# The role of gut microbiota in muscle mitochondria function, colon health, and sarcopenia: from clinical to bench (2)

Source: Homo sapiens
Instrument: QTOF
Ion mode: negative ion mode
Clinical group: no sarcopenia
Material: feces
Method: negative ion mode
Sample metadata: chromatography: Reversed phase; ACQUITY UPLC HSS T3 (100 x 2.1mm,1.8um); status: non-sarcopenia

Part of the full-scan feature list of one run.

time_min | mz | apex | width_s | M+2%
2.36 | 255.936 | 3.5e2 | 10 | -
2.36 | 325.096 | 3.2e2 | 2 | -
2.36 | 128.036 | 3.2e2 | 3 | -
2.37 | 388.171 | 1.0e3 | 4 | -
2.37 | 232.975 | 7.0e2 | 26 | -
2.37 | 308.076 | 4.9e2 | 3 | -
2.37 | 340.061 | 4.8e2 | 3 | -
2.37 | 207.107 | 4.4e2 | 2 | -
2.38 | 293.114 | 1.2e3 | 3 | -
2.38 | 345.112 | 1.1e3 | 2 | -
2.38 | 149.028 | 9.8e2 | 4 | -
2.38 | 983.989 | 2.7e2 | 5 | -
2.38 | 117.056 | 1.2e3 | 4 | -
2.38 | 116.051 | 8.8e2 | 3 | -
2.39 | 158.061 | 3.0e2 | 2 | -
2.40 | 330.167 | 8.7e2 | 3 | -
2.40 | 309.886 | 6.2e2 | 3 | -
2.40 | 230.027 | 4.4e2 | 2 | -
2.40 | 395.134 | 4.0e2 | 3 | -
2.40 | 109.030 | 4.0e2 | 7 | -
2.41 | 229.156 | 1.1e3 | 4 | -
2.41 | 81.035 | 1.0e3 | 3 | -
2.41 | 246.992 | 1.0e3 | 10 | -
2.41 | 167.033 | 1.0e3 | 3 | -
2.41 | 245.993 | 6.1e2 | 3 | -
2.41 | 264.999 | 5.7e2 | 3 | -
2.41 | 252.088 | 5.5e2 | 4 | -
2.41 | 234.946 | 5.1e2 | 2 | -
2.41 | 280.965 | 4.2e2 | 2 | -
2.43 | 279.099 | 6.0e2 | 4 | -
2.43 | 153.019 | 4.9e2 | 7 | -
2.43 | 342.130 | 4.4e2 | 2 | -
2.43 | 200.030 | 1.1e3 | 3 | -
2.43 | 187.061 | 5.5e2 | 7 | -
2.43 | 392.960 | 5.1e2 | 2 | -
2.44 | 295.115 | 1.1e3 | 3 | -
2.44 | 358.980 | 5.0e2 | 2 | -
2.45 | 131.071 | 1.1e3 | 35 | -
2.45 | 339.066 | 8.1e2 | 4 | -
2.45 | 356.983 | 7.7e2 | 3 | -
2.45 | 321.007 | 7.7e2 | 3 | -
2.45 | 268.096 | 5.7e2 | 2 | -
2.46 | 255.045 | 4.9e2 | 4 | -
2.46 | 259.129 | 3.6e2 | 2 | -
2.47 | 197.766 | 4.9e2 | 3 | -
2.47 | 124.891 | 3.7e2 | 4 | -
2.48 | 243.044 | 9.8e2 | 3 | -
2.48 | 187.861 | 7.0e2 | 47 | -
2.49 | 99.045 | 6.9e2 | 4 | -
2.49 | 223.845 | 6.0e2 | 47 | -
2.49 | 181.051 | 4.9e2 | 3 | -
2.49 | 97.961 | 3.4e2 | 14 | -
2.49 | 130.944 | 3.1e2 | 10 | -
2.49 | 535.179 | 2.7e2 | 4 | -
2.50 | 180.831 | 3.6e2 | 9 | -
2.50 | 220.846 | 3.1e2 | 6 | -
2.50 | 198.907 | 2.3e2 | 5 | -
2.51 | 217.107 | 4.1e2 | 8 | -
2.51 | 245.896 | 2.8e2 | 5 | -
2.51 | 268.953 | 2.3e2 | 5 | -
2.52 | 143.036 | 3.2e2 | 2 | -
2.53 | 622.195 | 1.2e3 | 4 | -
2.53 | 225.929 | 7.4e2 | 29 | -
2.53 | 258.052 | 6.5e2 | 3 | -
2.53 | 226.072 | 4.1e2 | 2 | -
2.53 | 255.935 | 3.7e2 | 5 | -
2.53 | 983.990 | 3.0e2 | 8 | -
2.53 | 246.044 | 2.7e2 | 4 | -
2.54 | 188.036 | 1.1e3 | 5 | -
2.54 | 361.941 | 4.3e2 | 2 | -
2.55 | 237.077 | 1.0e3 | 3 | -
2.55 | 122.036 | 8.5e2 | 3 | -
2.55 | 453.197 | 7.9e2 | 4 | -
2.55 | 93.035 | 7.1e2 | 4 | -
2.55 | 190.054 | 4.2e2 | 3 | -
2.56 | 165.020 | 1.2e3 | 4 | -
2.56 | 325.861 | 1.0e3 | 4 | -
2.56 | 327.858 | 9.6e2 | 3 | -
2.56 | 327.873 | 8.5e2 | 3 | -
2.56 | 379.114 | 7.8e2 | 4 | -
2.56 | 329.871 | 6.3e2 | 3 | -
2.56 | 186.855 | 2.9e2 | 3 | -
2.57 | 216.088 | 4.7e2 | 4 | -
2.57 | 263.139 | 4.7e2 | 3 | -
2.57 | 521.201 | 4.6e2 | 4 | -
2.57 | 363.939 | 4.6e2 | 4 | -
2.58 | 161.082 | 6.1e2 | 3 | -
2.58 | 151.040 | 5.6e2 | 9 | -
2.58 | 428.131 | 5.3e2 | 4 | -
2.58 | 393.893 | 3.8e2 | 24 | -
2.59 | 324.022 | 1.2e3 | 4 | -
2.60 | 222.952 | 5.7e2 | 69 | -
2.60 | 463.102 | 4.9e2 | 4 | -
2.60 | 130.943 | 2.9e2 | 2 | -
2.61 | 401.110 | 8.1e2 | 4 | -
2.61 | 195.069 | 6.3e2 | 3 | -
2.62 | 210.900 | 3.7e2 | 38 | -
2.63 | 243.171 | 1.3e3 | 4 | -
2.63 | 245.896 | 4.1e2 | 7 | -
2.63 | 236.056 | 4.0e2 | 2 | -
